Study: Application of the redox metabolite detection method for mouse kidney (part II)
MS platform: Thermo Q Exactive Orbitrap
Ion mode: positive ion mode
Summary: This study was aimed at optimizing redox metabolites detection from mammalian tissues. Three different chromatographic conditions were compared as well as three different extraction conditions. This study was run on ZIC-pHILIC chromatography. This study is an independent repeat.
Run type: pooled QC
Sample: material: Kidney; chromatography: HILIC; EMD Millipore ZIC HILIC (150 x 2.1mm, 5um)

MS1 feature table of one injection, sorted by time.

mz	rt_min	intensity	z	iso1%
98.984	9.95	2.8e5	-	-
333.140	9.95	2.7e5	-	-
139.018	9.95	1.4e5	-	-
115.123	9.95	1.2e5	-	-
250.999	9.95	1.1e5	-	-
388.998	9.95	1.1e5	-	-
190.047	9.95	9.7e4	-	-
215.114	9.95	8.2e4	-	-
212.212	9.95	5.7e4	-	-
73.065	9.95	4.4e4	-	-
365.987	9.95	4.4e4	-	-
232.958	9.95	4.0e4	-	-
265.179	9.95	3.8e4	-	-
420.064	9.95	3.5e4	-	-
358.122	9.98	1.1e5	-	-
272.980	9.98	9.1e4	-	-
296.160	9.98	9.1e4	-	-
276.166	9.98	8.9e4	-	-
314.096	9.98	8.1e4	-	-
238.966	9.98	7.8e4	-	-
399.235	9.98	7.3e4	-	-
167.154	9.98	7.1e4	-	-
345.034	9.98	6.2e4	-	-
315.130	9.98	5.6e4	-	-
251.994	9.98	5.3e4	-	-
117.091	9.98	5.2e4	-	-
172.097	9.98	4.9e4	-	-
127.112	9.98	3.8e4	-	-
178.071	10.00	2.7e5	-	-
275.160	10.00	1.3e5	-	-
253.008	10.00	8.8e4	-	-
504.180	10.00	8.5e4	-	-
572.489	10.00	7.9e4	-	-
468.017	10.00	7.4e4	-	-
310.113	10.00	6.5e4	-	-
491.032	10.00	6.2e4	-	-
287.134	10.00	6.2e4	-	-
374.063	10.00	6.1e4	-	-
302.063	10.00	4.4e4	-	-
96.957	10.00	3.8e4	-	-
